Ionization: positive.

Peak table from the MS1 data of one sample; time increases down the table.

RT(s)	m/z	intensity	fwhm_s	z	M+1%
1042	680.490	1.0e2	7	-	-
1042	532.477	1.0e2	3	-	-
1042	707.518	6.6e1	3	-	-
1042	425.380	6.5e1	7	-	-
1042	500.406	5.3e1	3	-	-
1042	684.603	1.1e2	7	-	-
1042	568.478	8.2e1	8	-	-
1042	397.340	6.7e1	8	-	-
1042	630.489	5.9e1	9	-	-
1042	706.531	4.0e1	5	-	-
1043	658.633	8.4e1	28	-	-
1043	577.417	6.8e1	4	-	-
1043	705.551	6.5e1	4	-	-
1043	434.374	4.3e1	4	-	-
1043	790.595	3.9e1	4	-	-
1043	541.565	3.7e1	5	-	-
1043	182.194	3.6e1	6	-	-
1043	456.444	3.4e1	6	-	-
1043	475.395	1.2e2	10	-	-
1043	619.569	1.1e2	4	-	-
1043	627.546	1.0e2	3	-	-
1043	609.615	7.8e1	6	-	-
1043	665.466	6.4e1	3	-	-
1043	948.732	6.4e1	5	-	-
1043	702.700	5.6e1	5	-	-
1043	412.386	3.8e1	4	-	-
1043	359.244	3.5e1	5	-	-
1044	565.546	1.2e2	12	-	-
1044	451.397	1.2e2	19	-	-
1044	616.476	9.8e1	10	-	-
1044	624.646	8.7e1	6	-	-
1044	746.581	8.6e1	26	-	-
1044	635.623	7.8e1	4	-	-
1044	612.183	7.3e1	11	-	-
1044	421.355	6.7e1	5	-	-
1044	953.700	6.1e1	4	-	-
1044	675.653	6.0e1	3	-	-
1044	368.316	4.9e1	4	-	-
1044	962.747	3.7e1	4	-	-
1044	494.460	1.2e2	13	-	-
1044	527.437	1.2e2	8	-	-
1044	605.568	1.1e2	6	-	-
1044	461.380	1.0e2	6	-	-
1044	447.365	9.6e1	18	-	-
1044	554.558	9.4e1	4	-	-
1044	486.395	5.9e1	7	-	-
1045	904.709	1.1e2	7	1	52
1045	603.552	1.1e2	4	-	-
1045	532.485	9.2e1	3	-	-
1045	660.649	9.2e1	4	-	-
1045	502.421	8.4e1	18	-	-
1045	399.314	8.4e1	4	-	-
1045	909.669	8.3e1	4	-	-
1045	713.622	6.1e1	4	-	-
1045	215.126	5.1e1	22	-	-
1045	789.630	4.6e1	3	-	-
1045	611.184	4.2e1	5	-	-
1045	689.687	3.7e1	4	-	-
1045	417.313	8.9e1	9	-	-
1045	652.575	8.3e1	5	-	-
1045	726.634	8.1e1	5	-	-
1045	567.471	7.6e1	6	-	-
1045	790.612	5.9e1	7	-	-
1045	744.604	5.8e1	11	-	-
1045	291.256	5.4e1	58	-	-
1045	918.713	4.1e1	4	-	-
1045	355.286	3.6e1	10	-	-
1045	418.330	3.1e1	4	-	-
1046	659.536	1.1e2	5	-	-
1046	584.500	1.1e2	4	-	-
1046	865.640	1.0e2	3	-	-
1046	599.525	9.7e1	8	-	-
1046	554.566	9.5e1	5	-	-
1046	462.397	7.4e1	17	-	-
1046	457.357	6.0e1	5	-	-
1046	621.435	4.7e1	4	-	-
1046	369.317	3.5e1	6	-	-
1046	798.675	3.4e1	5	-	-
1046	621.594	1.1e2	5	-	-
1046	597.511	8.7e1	5	-	-
1046	575.536	7.8e1	5	-	-
1046	425.372	7.8e1	5	-	-
1046	395.341	7.8e1	7	-	-
1046	638.668	7.0e1	4	-	-
1046	511.500	7.0e1	6	-	-
1046	433.353	6.6e1	15	-	-
1046	435.372	6.2e1	5	-	-
1046	500.414	6.2e1	3	-	-
1046	741.623	6.0e1	6	-	-
1046	666.691	5.4e1	7	-	-
1046	727.623	5.3e1	4	-	-
1046	719.565	4.9e1	6	-	-
1046	874.685	4.7e1	4	-	-
1046	427.393	4.1e1	7	-	-
1046	355.293	3.9e1	5	-	-
1047	821.608	1.2e2	4	-	-
1047	577.543	1.2e2	19	-	-
1047	523.488	1.2e2	5	-	-
1047	509.470	1.1e2	5	-	-
1047	657.557	1.1e2	8	-	-
1047	466.423	1.0e2	7	-	-
1047	662.665	9.6e1	7	-	-
1047	772.247	8.4e1	15	-	-
1047	554.451	7.2e1	5	-	-
1047	409.356	6.9e1	7	-	-
1047	830.668	6.4e1	5	-	-
1047	431.340	6.2e1	14	-	-
1047	583.596	6.0e1	13	-	-
1047	704.540	5.9e1	3	-	-
1047	624.529	5.7e1	6	-	-
1047	775.579	5.0e1	3	-	-
1047	336.296	5.0e1	8	-	-
1047	688.550	1.2e2	6	-	-
1047	455.392	1.1e2	13	-	-
1047	630.591	1.1e2	9	-	-
1047	700.581	1.0e2	4	-	-
1047	569.470	8.8e1	4	-	-
1047	352.309	5.6e1	8	-	-
1047	760.587	4.3e1	11	-	-
1048	366.326	1.1e2	3	-	-
1048	703.564	1.0e2	12	-	-
1048	391.296	1.0e2	9	-	-
1048	641.554	7.6e1	4	-	-
1048	422.372	6.1e1	7	-	-
1048	645.626	5.1e1	3	-	-
1048	444.346	4.2e1	6	-	-
1048	676.663	8.0e1	3	-	-
1048	786.633	7.6e1	6	1	50
1048	582.497	7.4e1	5	-	-
1048	567.576	5.8e1	6	-	-
1048	349.291	5.1e1	9	-	-
1049	521.474	1.2e2	7	-	-
1049	561.501	1.2e2	2	-	-
1049	546.495	1.1e2	5	-	-
1049	479.434	1.0e2	8	-	-
1049	583.500	1.0e2	5	-	-
1049	499.402	9.9e1	5	-	-
1049	777.579	9.7e1	4	1	75
1049	664.673	9.4e1	6	-	-
1049	774.253	6.1e1	10	-	-
1049	619.466	5.9e1	6	-	-
1049	229.141	4.2e1	7	-	-
1049	363.303	3.1e1	3	-	-
1049	579.571	9.1e1	6	-	-
1049	397.345	7.7e1	8	-	-
1049	502.428	7.3e1	9	-	-
1049	406.339	4.3e1	6	-	-
1050	461.384	1.1e2	9	-	-
1050	518.464	9.8e1	13	-	-
1050	408.355	8.9e1	5	-	-
1050	393.317	8.5e1	13	-	-
1050	423.362	8.2e1	7	-	-
1050	512.524	7.1e1	8	-	-
1050	635.637	6.4e1	5	-	-
1050	354.289	5.4e1	17	-	-
1050	616.568	1.2e2	4	-	-
1050	547.488	1.2e2	10	-	-
1050	517.444	1.1e2	6	-	-
1050	335.285	1.1e2	4	-	-
1050	689.546	1.1e2	4	-	-
1050	595.502	9.2e1	10	-	-
1050	663.482	8.8e1	16	-	-
1050	742.620	8.7e1	7	-	-
1050	380.333	7.8e1	4	-	-
1050	704.553	6.1e1	5	-	-
1050	702.230	5.7e1	4	-	-
1050	498.511	4.9e1	8	-	-
1050	708.517	4.8e1	3	-	-
1050	611.646	3.9e1	7	-	-
1051	733.565	1.1e2	5	-	-
1051	613.518	1.1e2	9	-	-
1051	714.615	1.0e2	4	-	-
1051	624.640	1.0e2	6	-	-
1051	716.571	7.3e1	6	-	-
1051	652.679	7.2e1	11	-	-
1051	525.426	6.1e1	5	-	-
1051	434.374	4.4e1	6	-	-
1051	762.227	4.1e1	8	-	-
1051	832.653	3.9e1	6	-	-
1051	612.529	1.2e2	7	-	-
1051	647.596	1.0e2	5	-	-
1051	539.533	9.9e1	10	-	-
1051	436.388	7.0e1	11	-	-
1051	637.652	4.9e1	4	-	-
1051	382.330	3.4e1	8	-	-
1052	599.516	1.1e2	11	-	-
1052	712.628	1.0e2	16	-	-
1052	660.639	1.0e2	5	-	-
1052	504.453	8.6e1	6	-	-
1052	643.555	8.4e1	4	-	-
1052	655.558	8.3e1	4	-	-
1052	450.396	8.0e1	6	-	-
1052	705.517	8.0e1	5	-	-
1052	393.324	8.0e1	9	-	-
1052	379.311	7.9e1	3	-	-
1052	726.636	7.6e1	12	-	-
1052	474.385	6.6e1	5	-	-
1052	470.460	6.0e1	17	-	-
1052	660.507	5.8e1	5	-	-
1052	460.378	5.4e1	5	-	-
1052	359.241	3.9e1	3	-	-
1052	708.730	3.5e1	3	-	-
1052	598.514	1.1e2	6	-	-
1052	490.426	9.0e1	3	-	-
1052	408.362	8.5e1	12	-	-
1052	533.371	7.3e1	6	-	-
1052	435.373	6.3e1	4	-	-
1052	402.293	6.0e1	10	-	-
1052	384.356	3.5e1	4	-	-
1052	112.089	3.2e1	7	-	-
1053	561.505	1.2e2	11	-	-
1053	525.501	1.1e2	6	-	-
1053	699.604	1.1e2	14	-	-
1053	584.490	1.0e2	11	-	-
1053	596.612	1.0e2	4	-	-
1053	530.448	9.9e1	5	-	-
1053	394.342	7.0e1	5	-	-
1053	690.532	6.5e1	8	-	-
1053	717.573	6.0e1	2	-	-
1053	716.703	4.1e1	6	-	-
1053	611.194	3.9e1	15	-	-
1053	768.687	3.7e1	5	-	-
1053	653.675	3.6e1	7	-	-
1053	541.564	3.2e1	5	-	-
1053	495.459	1.0e2	11	-	-
1053	611.538	9.9e1	4	-	-
1053	670.586	9.6e1	4	-	-
1053	657.565	9.4e1	3	-	-
1053	569.489	9.0e1	3	-	-
1053	639.554	8.9e1	7	-	-
1053	446.340	6.4e1	3	-	-
1053	683.579	5.9e1	7	-	-
1053	486.392	5.5e1	7	-	-
1053	420.349	5.2e1	4	-	-
1054	509.475	1.2e2	8	-	-
1054	547.495	1.1e2	12	-	-
1054	503.430	1.1e2	6	-	-
1054	664.660	1.1e2	3	-	-
1054	627.538	1.0e2	15	-	-
1054	504.443	1.0e2	11	-	-
1054	674.656	7.5e1	4	-	-
1054	644.503	6.6e1	4	-	-
1054	395.336	6.3e1	5	-	-
1054	511.401	5.9e1	7	-	-
1054	665.474	5.6e1	6	-	-
1054	790.614	5.5e1	6	-	-
1054	555.570	4.8e1	13	-	-
1054	543.446	1.1e2	8	-	-
1054	467.430	9.3e1	8	-	-
1054	613.534	9.1e1	5	-	-
1054	544.476	9.1e1	10	-	-
1054	705.547	7.9e1	3	-	-
1054	380.326	7.6e1	7	-	-
1054	409.355	7.0e1	6	-	-
1054	523.861	4.4e1	3	-	-
1054	182.195	3.2e1	4	-	-
1055	523.485	1.2e2	4	-	-
1055	546.497	1.2e2	9	-	-
1055	646.634	1.0e2	4	-	-
1055	629.544	9.8e1	8	-	-
1055	500.423	5.6e1	3	-	-
1055	999.299	4.1e1	4	-	-
1055	482.837	3.3e1	2	-	-
1055	464.418	1.1e2	12	-	-
1055	478.435	1.1e2	27	-	-
1055	527.446	1.1e2	8	-	-
1055	696.595	7.1e1	7	-	-
1055	540.445	6.7e1	5	-	-
1055	687.566	6.6e1	4	-	-
1055	338.346	4.9e1	4	-	-
1056	670.595	9.6e1	8	-	-
1056	583.491	7.9e1	3	-	-
1056	471.370	7.2e1	4	-	-
1056	358.267	5.4e1	16	-	-
1056	569.580	5.3e1	14	-	-
1056	745.586	4.5e1	4	-	-
1056	190.989	4.0e1	4	-	-
1056	998.307	3.5e1	2	-	-
1056	315.180	3.4e1	4	-	-
1056	392.301	3.0e1	3	-	-
1056	558.486	1.2e2	13	-	-
1056	616.583	9.8e1	7	-	-
1056	425.370	9.6e1	7	-	-
1056	407.333	8.4e1	12	-	-
1056	399.315	6.8e1	6	-	-
1056	692.712	6.2e1	6	-	-
1056	402.300	6.0e1	3	-	-
1056	777.581	5.7e1	4	-	-
1056	145.988	5.2e1	4	-	-
1056	331.210	4.2e1	4	-	-
1056	403.301	4.1e1	6	-	-
1057	217.107	1.1e2	41	-	-
1057	313.238	1.1e2	24	-	-
1057	415.307	1.0e2	20	-	-
1057	707.504	7.9e1	10	-	-
1057	395.343	6.6e1	5	-	-
1057	486.401	5.7e1	6	-	-
1057	751.527	5.7e1	12	-	-
1057	725.617	5.2e1	5	-	-
1057	381.331	5.0e1	5	-	-
1057	704.717	4.9e1	5	-	-
1057	541.557	4.7e1	3	-	-
1057	679.682	4.6e1	8	-	-
1057	430.330	4.2e1	11	-	-
1057	591.404	4.0e1	4	-	-
1057	821.617	3.7e1	6	-	-
1057	748.588	3.5e1	3	-	-
1057	443.335	9.4e1	6	-	-
1057	568.481	9.1e1	12	-	-
1057	621.604	8.6e1	6	-	-
1057	674.667	8.2e1	9	-	-
1057	690.671	8.0e1	6	-	-
1057	229.143	6.4e1	6	-	-
1057	457.351	6.2e1	14	-	-
1057	359.246	5.7e1	5	-	-
1057	704.556	5.6e1	8	-	-
1057	413.281	4.7e1	6	-	-
1057	301.162	3.7e1	4	-	-
1058	646.621	1.2e2	8	-	-
1058	540.543	1.2e2	5	-	-
1058	645.550	1.1e2	4	-	-
1058	577.406	8.6e1	4	-	-
1058	371.280	8.3e1	7	-	-
1058	581.485	8.2e1	4	-	-
1058	623.520	6.6e1	5	-	-
1058	215.128	6.5e1	15	-	-
1058	729.606	6.5e1	9	-	-
1058	714.601	6.1e1	5	-	-
1058	547.383	5.4e1	8	-	-
1058	426.391	4.8e1	3	-	-
1058	549.357	4.7e1	4	-	-
1058	473.367	1.2e2	6	-	-
1058	459.346	1.1e2	11	-	-
1058	733.565	7.3e1	8	-	-
1058	446.333	7.1e1	4	-	-
1058	750.547	4.6e1	5	-	-
1059	429.319	1.1e2	7	-	-
1059	553.543	8.6e1	8	-	-
1059	705.526	7.8e1	4	-	-
1059	490.436	7.5e1	4	-	-
1059	688.680	7.2e1	4	-	-
1059	402.294	6.5e1	3	-	-
1059	774.243	5.9e1	18	-	-
1059	368.309	5.3e1	14	-	-
1059	359.240	5.1e1	10	-	-
1059	598.633	4.4e1	4	-	-
1059	474.395	6.9e1	11	-	-
1059	385.301	6.5e1	6	-	-
1059	444.344	6.3e1	10	-	-
1059	770.634	4.2e1	4	-	-
1059	730.579	4.0e1	3	-	-
1059	556.575	3.9e1	7	-	-
1060	518.460	1.1e2	11	-	-
1060	643.563	8.4e1	7	-	-
1060	488.402	8.0e1	4	-	-
1060	781.201	7.9e1	3	-	-
1060	490.428	7.8e1	4	-	-
1060	717.567	6.0e1	6	-	-
1060	783.190	4.9e1	3	-	-
1060	611.634	4.8e1	5	-	-
1060	497.386	4.8e1	4	-	-
1060	700.580	1.1e2	5	-	-
1060	541.451	9.2e1	6	-	-
1060	660.647	8.9e1	2	-	-
1060	728.628	8.8e1	5	-	-
1060	595.599	8.5e1	9	-	-
1060	525.517	8.4e1	5	-	-
1060	380.329	8.2e1	8	-	-
1060	394.344	7.3e1	10	-	-
1060	744.596	6.9e1	3	-	-
1060	512.519	6.7e1	4	-	-
1060	760.611	5.7e1	4	-	-
1060	732.580	5.5e1	9	-	-
1060	301.163	3.6e1	5	-	-
1060	173.081	3.3e1	7	-	-
1061	626.570	1.2e2	4	-	-
1061	662.658	1.2e2	4	-	-
1061	558.491	1.1e2	8	-	-
1061	674.654	8.6e1	7	-	-
1061	411.357	7.9e1	5	-	-
1061	746.572	7.5e1	5	-	-
1061	383.334	5.5e1	18	-	-
1061	689.671	5.2e1	5	-	-
1061	772.608	4.8e1	4	-	-
1061	336.304	4.3e1	4	-	-
1061	259.153	4.1e1	8	-	-
1061	382.331	3.0e1	3	-	-
1061	597.508	1.1e2	12	-	-
1061	698.605	1.1e2	4	-	-
1061	408.357	8.6e1	11	-	-
1061	641.540	8.2e1	5	-	-
1061	699.600	8.1e1	3	-	-
1061	595.493	7.8e1	5	-	-
1061	701.561	7.2e1	4	-	-
1061	471.374	6.6e1	8	-	-
1061	644.497	5.9e1	3	-	-
1061	539.436	5.7e1	4	-	-
1061	402.299	5.6e1	7	-	-
1061	681.587	5.2e1	4	-	-
1061	816.657	3.8e1	6	-	-
